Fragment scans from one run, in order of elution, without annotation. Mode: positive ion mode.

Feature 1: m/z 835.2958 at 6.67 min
| m/z | rel. int. |
|---|---|
| 86.0975 | 3 |
| 124.9998 | 8 |
| 184.0726 | 100 |
| 184.8565 | 5 |
| 184.9628 | 4 |
| 185.0747 | 26 |
| 524.3710 | 3 |
| 525.3763 | 3 |
| 652.5368 | 2 |
| 832.9435 | 19 |

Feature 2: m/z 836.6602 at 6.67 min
| m/z | rel. int. |
|---|---|
| 86.0978 | 2 |
| 125.0000 | 5 |
| 184.0729 | 100 |
| 184.9612 | 2 |
| 185.0755 | 41 |
| 186.0774 | 21 |
| 525.3730 | 3 |
| 651.5361 | 14 |
| 833.9439 | 15 |

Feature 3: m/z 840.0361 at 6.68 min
| m/z | rel. int. |
|---|---|
| 184.0738 | 20 |
| 185.0769 | 7 |
| 186.0785 | 5 |
| 652.5438 | 2 |
| 655.5661 | 16 |
| 837.6137 | 100 |

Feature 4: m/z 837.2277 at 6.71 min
| m/z | rel. int. |
|---|---|
| 184.0729 | 100 |
| 185.0759 | 33 |
| 186.0772 | 19 |
| 387.2888 | 4 |
| 635.5413 | 37 |
| 651.5381 | 4 |
| 652.5394 | 33 |
| 776.5615 | 45 |
| 834.9445 | 7 |

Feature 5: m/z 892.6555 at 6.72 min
| m/z | rel. int. |
|---|---|
| 184.0728 | 22 |
| 834.6010 | 100 |
| 860.6176 | 89 |
| 892.6522 | 26 |

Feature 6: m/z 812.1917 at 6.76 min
| m/z | rel. int. |
|---|---|
| 124.9992 | 3 |
| 184.0721 | 100 |
| 185.0749 | 28 |
| 186.0766 | 11 |
| 627.5318 | 3 |
| 810.0186 | 7 |
| 810.6025 | 11 |

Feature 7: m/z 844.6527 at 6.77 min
| m/z | rel. int. |
|---|---|
| 184.0725 | 41 |
| 185.0755 | 8 |
| 186.0781 | 3 |
| 703.5673 | 6 |
| 786.6021 | 88 |
| 811.6019 | 7 |
| 812.6104 | 100 |
| 844.6492 | 25 |

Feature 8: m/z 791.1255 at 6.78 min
| m/z | rel. int. |
|---|---|
| 184.0724 | 27 |
| 383.2613 | 5 |
| 385.2724 | 2 |
| 520.5106 | 5 |
| 604.5381 | 7 |
| 651.5345 | 5 |
| 745.6163 | 19 |
| 774.5298 | 5 |
| 774.6017 | 100 |

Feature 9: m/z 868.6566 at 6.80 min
| m/z | rel. int. |
|---|---|
| 184.0726 | 13 |
| 651.5347 | 11 |
| 679.5601 | 3 |
| 727.5624 | 4 |
| 808.5831 | 3 |
| 810.6024 | 100 |
| 820.6020 | 15 |
| 868.6544 | 26 |

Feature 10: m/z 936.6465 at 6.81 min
| m/z | rel. int. |
|---|---|
| 184.0727 | 17 |
| 651.5376 | 2 |
| 727.5650 | 4 |
| 810.6035 | 100 |
| 820.6044 | 3 |
| 868.6528 | 25 |
| 936.6517 | 62 |

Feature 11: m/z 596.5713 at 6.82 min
| m/z | rel. int. |
|---|---|
| 59.0629 | 100 |
| 264.2794 | 2 |
| 520.4872 | 3 |

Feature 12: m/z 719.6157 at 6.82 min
| m/z | rel. int. |
|---|---|
| 184.0731 | 100 |
| 185.0757 | 20 |
| 479.3311 | 3 |
| 577.5183 | 4 |
| 578.5240 | 48 |
| 596.5777 | 3 |
| 651.5380 | 96 |
| 717.2843 | 5 |

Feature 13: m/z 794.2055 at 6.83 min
| m/z | rel. int. |
|---|---|
| 651.5359 | 26 |
| 652.5398 | 61 |
| 653.5423 | 100 |
| 719.5836 | 7 |
| 792.0318 | 2 |

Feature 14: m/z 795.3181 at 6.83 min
| m/z | rel. int. |
|---|---|
| 651.5380 | 7 |
| 652.5405 | 32 |
| 653.5452 | 76 |
| 654.5457 | 100 |

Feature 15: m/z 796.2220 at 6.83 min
| m/z | rel. int. |
|---|---|
| 607.5682 | 15 |
| 627.5374 | 6 |
| 652.5408 | 20 |
| 653.5443 | 29 |
| 654.5476 | 100 |
| 655.5507 | 34 |

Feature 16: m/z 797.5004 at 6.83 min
| m/z | rel. int. |
|---|---|
| 184.0742 | 4 |
| 341.3053 | 2 |
| 607.5677 | 43 |
| 608.5712 | 28 |
| 627.5386 | 17 |
| 628.5399 | 11 |
| 652.5404 | 16 |
| 653.5412 | 47 |
| 654.5491 | 88 |
| 655.5517 | 100 |
| 656.5518 | 18 |
| 780.5944 | 3 |
| 795.5649 | 42 |

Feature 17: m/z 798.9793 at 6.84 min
| m/z | rel. int. |
|---|---|
| 184.0736 | 3 |
| 607.5698 | 22 |
| 608.5748 | 40 |
| 627.5401 | 10 |
| 628.5374 | 17 |
| 652.5467 | 7 |
| 653.5416 | 25 |
| 654.5449 | 65 |
| 655.5508 | 63 |
| 656.5547 | 26 |
| 737.5120 | 2 |
| 738.5149 | 3 |
| 795.5686 | 28 |
| 796.5695 | 100 |

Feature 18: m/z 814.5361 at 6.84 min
| m/z | rel. int. |
|---|---|
| 164.0078 | 2 |
| 184.0733 | 10 |
| 185.0766 | 3 |
| 607.5707 | 2 |
| 608.5696 | 4 |
| 628.5378 | 2 |
| 629.5476 | 3 |
| 651.5309 | 2 |
| 653.5488 | 2 |
| 654.5453 | 5 |
| 655.5522 | 5 |
| 656.5573 | 2 |
| 673.5189 | 16 |
| 771.4967 | 11 |
| 795.5671 | 3 |
| 796.5739 | 9 |
| 797.5817 | 9 |
| 814.5446 | 100 |

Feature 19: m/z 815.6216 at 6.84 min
| m/z | rel. int. |
|---|---|
| 164.0073 | 10 |
| 184.0728 | 37 |
| 185.0760 | 10 |
| 186.0770 | 6 |
| 629.5496 | 10 |
| 630.5509 | 8 |
| 651.5391 | 16 |
| 652.5413 | 6 |
| 654.5426 | 4 |
| 655.5473 | 4 |
| 673.5204 | 100 |
| 674.5196 | 51 |
| 691.5303 | 6 |
| 771.4941 | 62 |
| 772.4970 | 31 |
| 796.5713 | 8 |
| 797.5807 | 4 |
| 797.6147 | 3 |

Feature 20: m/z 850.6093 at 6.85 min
| m/z | rel. int. |
|---|---|
| 184.0724 | 7 |
| 630.5530 | 2 |
| 651.5345 | 35 |
| 652.5411 | 4 |
| 673.5198 | 12 |
| 674.5206 | 19 |
| 771.4951 | 8 |
| 772.5015 | 11 |
| 792.5554 | 32 |
| 814.5373 | 50 |
| 814.6194 | 24 |
| 815.5414 | 100 |
| 815.6302 | 22 |
| 850.6147 | 91 |

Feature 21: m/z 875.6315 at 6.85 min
| m/z | rel. int. |
|---|---|
| 184.0735 | 3 |
| 651.5351 | 100 |
| 673.5269 | 2 |
| 674.5214 | 5 |
| 772.4928 | 2 |
| 774.5444 | 10 |
| 792.5520 | 30 |
| 814.5414 | 10 |
| 814.6234 | 7 |
| 815.5323 | 36 |
| 850.6145 | 72 |
| 875.6274 | 22 |

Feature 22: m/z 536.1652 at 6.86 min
| m/z | rel. int. |
|---|---|
| 149.0450 | 8 |
| 163.1096 | 3 |
| 165.0907 | 15 |
| 167.0544 | 9 |
| 205.1210 | 3 |
| 239.0931 | 6 |
| 281.0494 | 10 |
| 283.0276 | 3 |
| 297.0811 | 3 |
| 299.0609 | 76 |
| 344.9743 | 10 |
| 359.0265 | 10 |
| 415.0358 | 19 |
| 429.2354 | 4 |
| 429.3716 | 48 |
| 503.1021 | 34 |
| 519.1373 | 22 |
| 536.1641 | 100 |

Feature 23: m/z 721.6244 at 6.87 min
| m/z | rel. int. |
|---|---|
| 184.0726 | 100 |
| 185.0756 | 11 |
| 719.2911 | 2 |

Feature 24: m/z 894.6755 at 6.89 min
| m/z | rel. int. |
|---|---|
| 184.0728 | 15 |
| 651.5352 | 4 |
| 753.5806 | 10 |
| 836.6152 | 100 |

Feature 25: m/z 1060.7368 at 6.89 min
| m/z | rel. int. |
|---|---|
| 184.0725 | 6 |
| 651.5388 | 3 |
| 753.5814 | 28 |
| 836.6153 | 100 |
| 894.6044 | 33 |
| 894.6905 | 4 |
| 1060.7267 | 31 |

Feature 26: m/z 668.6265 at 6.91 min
| m/z | rel. int. |
|---|---|
| 250.2541 | 9 |
| 262.2543 | 100 |
| 280.2659 | 13 |
| 283.2639 | 2 |
| 284.2974 | 2 |
| 311.2948 | 2 |
| 516.5146 | 2 |
| 528.5166 | 7 |
| 546.5266 | 52 |
| 564.5351 | 6 |
| 668.6204 | 17 |

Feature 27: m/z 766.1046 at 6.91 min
| m/z | rel. int. |
|---|---|
| 184.0730 | 2 |
| 262.2534 | 3 |
| 359.2593 | 25 |
| 361.2743 | 3 |
| 387.2905 | 4 |
| 390.2798 | 4 |
| 392.2929 | 15 |
| 482.2692 | 2 |
| 546.5275 | 9 |
| 581.5422 | 2 |
| 609.5255 | 14 |
| 625.5217 | 4 |
| 668.6213 | 9 |
| 707.4962 | 16 |
| 750.5462 | 100 |

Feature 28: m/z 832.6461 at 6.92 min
| m/z | rel. int. |
|---|---|
| 184.0729 | 19 |
| 633.5814 | 3 |
| 649.5196 | 3 |
| 677.5502 | 30 |
| 745.5909 | 4 |
| 750.5439 | 3 |
| 760.5858 | 24 |
| 766.5710 | 5 |
| 773.5162 | 3 |
| 774.6020 | 40 |
| 818.6047 | 100 |

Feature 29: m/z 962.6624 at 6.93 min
| m/z | rel. int. |
|---|---|
| 184.0728 | 15 |
| 774.6017 | 4 |
| 818.6031 | 3 |
| 832.5882 | 6 |
| 862.6328 | 49 |
| 962.6663 | 100 |

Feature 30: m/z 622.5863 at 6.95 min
| m/z | rel. int. |
|---|---|
| 59.0629 | 24 |
| 262.2540 | 2 |
| 546.5245 | 3 |
| 586.5179 | 60 |
| 622.5888 | 100 |

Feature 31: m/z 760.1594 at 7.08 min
| m/z | rel. int. |
|---|---|
| 184.0732 | 100 |
| 185.0754 | 11 |
| 364.2614 | 8 |
| 365.2650 | 2 |
| 389.3061 | 18 |
| 390.3084 | 12 |
| 611.5428 | 5 |
| 612.5450 | 5 |
| 752.5614 | 42 |
| 753.5662 | 42 |

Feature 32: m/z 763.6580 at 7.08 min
| m/z | rel. int. |
|---|---|
| 86.0970 | 3 |
| 124.9998 | 7 |
| 184.0726 | 100 |
| 184.8558 | 5 |
| 184.9618 | 5 |
| 185.0748 | 36 |
| 524.3693 | 2 |
| 525.3734 | 4 |
| 580.5400 | 3 |
| 760.6290 | 8 |
| 761.1735 | 17 |

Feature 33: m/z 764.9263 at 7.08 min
| m/z | rel. int. |
|---|---|
| 124.9997 | 3 |
| 184.0733 | 100 |
| 185.0765 | 27 |
| 186.0776 | 8 |
| 762.1683 | 2 |

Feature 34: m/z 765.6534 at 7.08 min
| m/z | rel. int. |
|---|---|
| 184.0736 | 100 |
| 185.0764 | 37 |
| 186.0777 | 25 |
| 187.0805 | 3 |
| 580.5350 | 6 |
| 763.1740 | 5 |

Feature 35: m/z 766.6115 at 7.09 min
| m/z | rel. int. |
|---|---|
| 184.0734 | 36 |
| 185.0762 | 14 |
| 186.0776 | 12 |
| 187.0803 | 3 |
| 580.5403 | 2 |
| 581.5518 | 1 |
| 764.6122 | 6 |
| 766.6150 | 100 |

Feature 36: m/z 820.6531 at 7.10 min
| m/z | rel. int. |
|---|---|
| 184.0731 | 13 |
| 653.5516 | 23 |
| 679.5681 | 13 |
| 762.6026 | 100 |
| 784.5847 | 5 |
| 785.5900 | 12 |
| 794.5780 | 21 |

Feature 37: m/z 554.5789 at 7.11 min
| m/z | rel. int. |
|---|---|
| 252.2679 | 3 |
| 253.2720 | 3 |
| 264.2687 | 21 |
| 265.2721 | 35 |
| 266.2759 | 17 |
| 282.2791 | 3 |
| 283.2825 | 5 |
| 284.2858 | 3 |
| 506.5229 | 3 |
| 518.5204 | 9 |
| 534.5207 | 3 |
| 536.5307 | 100 |

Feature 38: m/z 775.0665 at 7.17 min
| m/z | rel. int. |
|---|---|
| 337.2721 | 6 |
| 339.2882 | 33 |
| 365.3054 | 3 |
| 390.2767 | 14 |
| 392.2890 | 2 |
| 587.5386 | 14 |
| 634.5258 | 3 |
| 728.5591 | 100 |
| 732.5027 | 9 |

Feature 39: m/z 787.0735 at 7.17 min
| m/z | rel. int. |
|---|---|
| 184.0734 | 31 |
| 185.0769 | 5 |
| 339.2916 | 4 |
| 390.2764 | 3 |
| 587.5395 | 5 |
| 634.5274 | 4 |
| 728.5573 | 34 |
| 731.4914 | 3 |
| 732.5039 | 15 |
| 762.5989 | 2 |
| 774.5425 | 8 |
| 775.5394 | 100 |
| 784.5880 | 3 |

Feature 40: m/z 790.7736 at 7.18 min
| m/z | rel. int. |
|---|---|
| 124.9997 | 4 |
| 184.0728 | 100 |
| 185.0756 | 48 |
| 186.0773 | 25 |
| 525.3725 | 2 |
| 526.3776 | 2 |
| 787.6340 | 2 |
| 788.1050 | 13 |

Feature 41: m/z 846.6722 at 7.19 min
| m/z | rel. int. |
|---|---|
| 184.0732 | 15 |
| 788.6161 | 100 |
| 790.6251 | 9 |
| 846.6707 | 23 |

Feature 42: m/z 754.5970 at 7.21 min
| m/z | rel. int. |
|---|---|
| 203.1787 | 4 |
| 295.3203 | 4 |
| 307.2978 | 4 |
| 308.3041 | 4 |
| 361.2747 | 55 |
| 362.2787 | 93 |
| 363.2819 | 62 |
| 392.2935 | 38 |
| 393.2973 | 61 |
| 394.3001 | 35 |
| 485.2858 | 9 |
| 486.2898 | 8 |
| 579.5365 | 45 |
| 611.5357 | 7 |
| 612.5427 | 8 |
| 613.5512 | 100 |
| 736.5522 | 11 |
| 752.1653 | 4 |

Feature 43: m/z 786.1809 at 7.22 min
| m/z | rel. int. |
|---|---|
| 184.0725 | 66 |
| 185.0757 | 6 |
| 294.3144 | 4 |
| 307.3000 | 4 |
| 387.2898 | 62 |
| 392.2921 | 20 |
| 637.5550 | 100 |
| 760.5678 | 2 |
| 778.5745 | 50 |

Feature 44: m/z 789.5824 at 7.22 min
| m/z | rel. int. |
|---|---|
| 86.0971 | 3 |
| 124.9995 | 7 |
| 184.0725 | 100 |
| 184.8563 | 5 |
| 184.9613 | 4 |
| 185.0747 | 35 |
| 524.3716 | 3 |
| 525.3746 | 5 |
| 606.5515 | 3 |
| 786.6484 | 3 |
| 787.1061 | 19 |

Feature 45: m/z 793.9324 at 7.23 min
| m/z | rel. int. |
|---|---|
| 124.9995 | 3 |
| 184.0729 | 67 |
| 185.0758 | 16 |
| 525.3780 | 2 |
| 652.5392 | 5 |
| 653.5510 | 3 |
| 789.6210 | 100 |

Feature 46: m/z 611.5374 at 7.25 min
| m/z | rel. int. |
|---|---|
| 59.0633 | 3 |
| 143.0155 | 7 |
| 307.3004 | 3 |
| 329.2156 | 28 |
| 347.2248 | 3 |
| 515.4119 | 100 |
| 532.4402 | 23 |

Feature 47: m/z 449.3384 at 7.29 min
| m/z | rel. int. |
|---|---|
| 59.0626 | 19 |
| 149.0229 | 100 |
| 167.0333 | 8 |
| 279.1588 | 6 |
| 391.2840 | 20 |
| 449.3339 | 6 |

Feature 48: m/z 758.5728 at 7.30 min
| m/z | rel. int. |
|---|---|
| 184.0731 | 11 |
| 264.2680 | 31 |
| 292.3004 | 12 |
| 413.3049 | 6 |
| 535.3364 | 10 |
| 558.5601 | 15 |
| 560.5670 | 4 |
| 576.5724 | 49 |
| 578.5782 | 7 |
| 594.5891 | 4 |
| 613.5524 | 5 |
| 614.5594 | 6 |
| 615.5630 | 55 |
| 738.6257 | 100 |
| 740.6317 | 23 |
| 742.5402 | 9 |
| 756.5974 | 95 |
| 758.5718 | 86 |

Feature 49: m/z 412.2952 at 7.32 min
| m/z | rel. int. |
|---|---|
| 57.0365 | 13 |
| 59.0517 | 93 |
| 87.0418 | 17 |
| 87.0494 | 14 |
| 88.1127 | 14 |
| 117.0905 | 8 |
| 175.1258 | 27 |
| 175.1370 | 5 |
| 175.8223 | 15 |
| 367.2711 | 22 |
| 395.2640 | 100 |
| 412.3013 | 76 |

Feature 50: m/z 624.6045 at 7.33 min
| m/z | rel. int. |
|---|---|
| 59.0628 | 23 |
| 252.2685 | 6 |
| 264.2689 | 46 |
| 282.2802 | 8 |
| 284.2957 | 1 |
| 518.5337 | 1 |
| 530.5289 | 3 |
| 548.5425 | 19 |
| 566.5529 | 2 |
| 624.6042 | 100 |

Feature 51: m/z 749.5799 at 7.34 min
| m/z | rel. int. |
|---|---|
| 184.0728 | 3 |
| 605.5515 | 100 |
| 608.5601 | 8 |
| 746.5800 | 13 |
| 749.5853 | 14 |

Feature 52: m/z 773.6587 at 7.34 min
| m/z | rel. int. |
|---|---|
| 184.0727 | 22 |
| 605.5500 | 100 |
| 606.5573 | 8 |
| 607.5535 | 6 |
| 608.5587 | 36 |
| 632.5685 | 27 |
| 746.5805 | 13 |
| 749.5797 | 36 |
| 773.6490 | 79 |

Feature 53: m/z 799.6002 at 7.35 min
| m/z | rel. int. |
|---|---|
| 184.0733 | 4 |
| 639.5718 | 3 |
| 655.5683 | 100 |
| 658.5755 | 3 |
| 780.5995 | 4 |
| 796.5909 | 52 |

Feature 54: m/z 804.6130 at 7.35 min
| m/z | rel. int. |
|---|---|
| 184.0725 | 23 |
| 392.2942 | 4 |
| 413.3062 | 12 |
| 605.5494 | 4 |
| 655.5668 | 33 |
| 658.5742 | 3 |
| 663.5702 | 3 |
| 746.6046 | 9 |
| 759.5440 | 4 |
| 796.5862 | 25 |
| 799.6296 | 23 |
| 802.5424 | 6 |
| 802.6326 | 100 |
| 804.6061 | 70 |

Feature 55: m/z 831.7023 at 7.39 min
| m/z | rel. int. |
|---|---|
| 184.0726 | 30 |
| 266.1708 | 1 |
| 313.2727 | 5 |
| 385.2745 | 2 |
| 588.5321 | 1 |
| 623.5037 | 2 |
| 641.5173 | 3 |
| 658.5407 | 9 |
| 679.5652 | 47 |
| 762.5992 | 7 |
| 773.6221 | 1 |
| 820.5873 | 48 |
| 831.6943 | 100 |

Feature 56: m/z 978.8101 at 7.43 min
| m/z | rel. int. |
|---|---|
| 413.2669 | 17 |
| 579.5335 | 6 |
| 588.5330 | 100 |
| 601.5151 | 7 |
| 663.4947 | 23 |
| 665.5031 | 23 |
| 699.4944 | 23 |
| 699.5675 | 51 |
| 978.8107 | 58 |

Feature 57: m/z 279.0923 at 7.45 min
| m/z | rel. int. |
|---|---|
| 121.0286 | 10 |
| 149.0231 | 100 |
| 205.0858 | 16 |

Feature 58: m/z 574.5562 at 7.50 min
| m/z | rel. int. |
|---|---|
| 149.0226 | 3 |
| 205.0827 | 3 |
| 250.2511 | 3 |
| 256.2617 | 2 |
| 262.2520 | 38 |
| 279.1579 | 5 |
| 280.2628 | 5 |
| 283.2624 | 3 |
| 301.1406 | 10 |
| 312.3244 | 1 |
| 413.2666 | 16 |
| 512.3389 | 1 |
| 512.4140 | 1 |
| 512.5045 | 18 |
| 544.5494 | 2 |
| 556.5436 | 7 |
| 572.7272 | 1 |
| 574.5552 | 100 |

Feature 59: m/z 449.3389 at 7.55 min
| m/z | rel. int. |
|---|---|
| 59.0625 | 20 |
| 149.0229 | 100 |
| 167.0326 | 8 |
| 279.1584 | 5 |
| 391.2839 | 21 |
| 449.3354 | 7 |

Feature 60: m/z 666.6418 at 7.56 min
| m/z | rel. int. |
|---|---|
| 263.2357 | 1 |
| 311.2943 | 20 |
| 313.2739 | 18 |
| 337.2733 | 16 |
| 339.2902 | 1 |
| 391.2853 | 4 |
| 449.3404 | 3 |
| 497.2744 | 1 |
| 498.2713 | 2 |
| 553.3363 | 1 |
| 554.3336 | 3 |
| 575.5028 | 26 |
| 593.5184 | 2 |
| 609.3821 | 1 |
| 610.1924 | 1 |
| 610.4002 | 4 |
| 610.5430 | 15 |
| 666.6376 | 100 |

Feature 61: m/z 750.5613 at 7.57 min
| m/z | rel. int. |
|---|---|
| 88.1129 | 11 |
| 721.5098 | 37 |
| 748.1646 | 1 |
| 750.5587 | 100 |

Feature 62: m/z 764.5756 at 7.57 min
| m/z | rel. int. |
|---|---|
| 102.1278 | 12 |
| 579.5317 | 6 |
| 663.4546 | 5 |
| 721.5049 | 5 |
| 750.5605 | 100 |
| 764.5754 | 94 |

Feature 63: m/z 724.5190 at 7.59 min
| m/z | rel. int. |
|---|---|
| 59.0630 | 3 |
| 314.2782 | 3 |
| 439.2084 | 2 |
| 495.2675 | 10 |
| 496.2674 | 4 |
| 551.3323 | 9 |
| 552.3346 | 6 |
| 565.5572 | 100 |
| 607.3906 | 9 |
| 608.3963 | 9 |
| 663.4606 | 13 |
| 664.4600 | 53 |
| 685.4381 | 80 |
| 706.5750 | 73 |
| 724.5200 | 52 |

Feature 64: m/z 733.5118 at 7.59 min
| m/z | rel. int. |
|---|---|
| 71.0616 | 11 |
| 340.2934 | 4 |
| 341.3005 | 5 |
| 394.3071 | 4 |
| 495.2653 | 11 |
| 496.2709 | 7 |
| 551.3311 | 11 |
| 552.3278 | 16 |
| 565.5556 | 100 |
| 592.5760 | 16 |
| 607.3915 | 12 |
| 608.3962 | 22 |
| 663.4564 | 18 |
| 664.4573 | 80 |
| 685.4346 | 92 |
| 706.5718 | 75 |
| 724.5189 | 89 |
| 733.5143 | 38 |

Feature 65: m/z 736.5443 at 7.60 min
| m/z | rel. int. |
|---|---|
| 74.0977 | 7 |
| 184.0733 | 6 |
| 340.2938 | 5 |
| 495.2648 | 5 |
| 551.3250 | 4 |
| 552.3307 | 6 |
| 565.5552 | 35 |
| 592.5728 | 19 |
| 607.3943 | 5 |
| 608.3966 | 8 |
| 663.4577 | 8 |
| 664.4599 | 34 |
| 685.4316 | 42 |
| 706.5782 | 34 |
| 724.5195 | 41 |
| 733.5084 | 26 |
| 733.5787 | 37 |
| 736.5477 | 100 |

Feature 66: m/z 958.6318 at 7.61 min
| m/z | rel. int. |
|---|---|
| 184.0730 | 19 |
| 607.3904 | 3 |
| 630.5555 | 4 |
| 663.4531 | 35 |
| 680.4786 | 12 |
| 754.5394 | 4 |
| 795.6857 | 2 |
| 813.6053 | 10 |
| 813.6842 | 100 |
| 866.5677 | 2 |
| 866.6630 | 78 |

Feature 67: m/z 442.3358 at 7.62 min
| m/z | rel. int. |
|---|---|
| 57.0347 | 9 |
| 59.0499 | 63 |
| 88.1157 | 3 |
| 117.0885 | 17 |
| 175.1349 | 45 |
| 233.1725 | 24 |
| 257.1563 | 8 |
| 367.2578 | 5 |
| 425.3124 | 100 |
| 442.3292 | 75 |

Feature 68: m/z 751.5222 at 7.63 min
| m/z | rel. int. |
|---|---|
| 88.1128 | 15 |
| 294.3132 | 3 |
| 307.3038 | 3 |
| 339.2911 | 58 |
| 392.2939 | 27 |
| 462.2986 | 3 |
| 589.5520 | 18 |
| 730.5770 | 100 |

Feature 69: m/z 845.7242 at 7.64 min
| m/z | rel. int. |
|---|---|
| 184.0726 | 5 |
| 629.5479 | 2 |
| 652.5992 | 16 |
| 753.5432 | 5 |
| 776.5932 | 29 |
| 787.6755 | 5 |
| 789.6182 | 2 |
| 809.6500 | 4 |
| 812.6195 | 30 |
| 835.5773 | 3 |
| 835.6679 | 100 |

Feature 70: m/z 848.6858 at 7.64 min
| m/z | rel. int. |
|---|---|
| 184.0733 | 14 |
| 651.5362 | 29 |
| 652.6016 | 10 |
| 776.5953 | 19 |
| 787.6721 | 9 |
| 789.6210 | 5 |
| 790.6327 | 100 |
| 792.5568 | 22 |
| 809.6668 | 2 |
| 812.6185 | 25 |
| 835.5822 | 4 |
| 835.6676 | 80 |
| 845.6846 | 11 |

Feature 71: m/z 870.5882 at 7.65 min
| m/z | rel. int. |
|---|---|
| 184.0717 | 16 |
| 651.5315 | 39 |
| 652.6048 | 4 |
| 776.5986 | 9 |
| 787.6683 | 5 |
| 790.6353 | 100 |
| 792.5568 | 19 |
| 812.6187 | 15 |
| 835.6632 | 55 |
| 845.6859 | 6 |
| 848.5314 | 3 |
| 848.6464 | 57 |
| 870.5886 | 12 |

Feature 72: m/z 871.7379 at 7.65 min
| m/z | rel. int. |
|---|---|
| 184.0731 | 9 |
| 642.5769 | 4 |
| 651.5380 | 31 |
| 652.6105 | 3 |
| 776.5929 | 5 |
| 783.6127 | 3 |
| 787.6792 | 3 |
| 790.6321 | 100 |
| 792.5556 | 18 |
| 809.6490 | 3 |
| 812.6110 | 15 |
| 813.6909 | 11 |
| 814.5282 | 8 |
| 835.5963 | 4 |
| 835.6659 | 33 |
| 845.6997 | 6 |
| 848.6561 | 45 |
| 871.7426 | 7 |

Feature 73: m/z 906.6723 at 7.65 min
| m/z | rel. int. |
|---|---|
| 184.0731 | 10 |
| 651.5407 | 40 |
| 776.5838 | 8 |
| 790.6321 | 100 |
| 792.5535 | 26 |
| 812.6010 | 9 |
| 812.6374 | 5 |
| 813.6851 | 17 |
| 835.6723 | 30 |
| 848.6358 | 49 |
| 848.7042 | 12 |
| 870.5878 | 15 |
| 870.6384 | 5 |
| 870.6871 | 5 |
| 871.5700 | 5 |
| 871.6166 | 12 |
| 871.7166 | 6 |
| 906.6767 | 5 |

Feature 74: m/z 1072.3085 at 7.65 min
| m/z | rel. int. |
|---|---|
| 355.0711 | 10 |
| 371.1030 | 9 |
| 429.0900 | 9 |
| 651.5396 | 52 |
| 776.5945 | 6 |
| 790.6304 | 100 |
| 792.5662 | 27 |
| 812.6214 | 12 |
| 813.6978 | 18 |
| 814.5362 | 10 |
| 835.6680 | 19 |
| 848.6254 | 73 |
| 870.5884 | 15 |
| 870.6406 | 7 |
| 871.5814 | 8 |
| 871.6213 | 7 |
| 906.6649 | 10 |
| 1072.3136 | 61 |

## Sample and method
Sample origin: Mus musculus
Material: retinal tissue
Genotype: ABCA1/ABCG1 double knockout, macrophage specific (LysM Cre)
Sex: female
Method: QTOF positive mode
Time: 1 year old
Dataset: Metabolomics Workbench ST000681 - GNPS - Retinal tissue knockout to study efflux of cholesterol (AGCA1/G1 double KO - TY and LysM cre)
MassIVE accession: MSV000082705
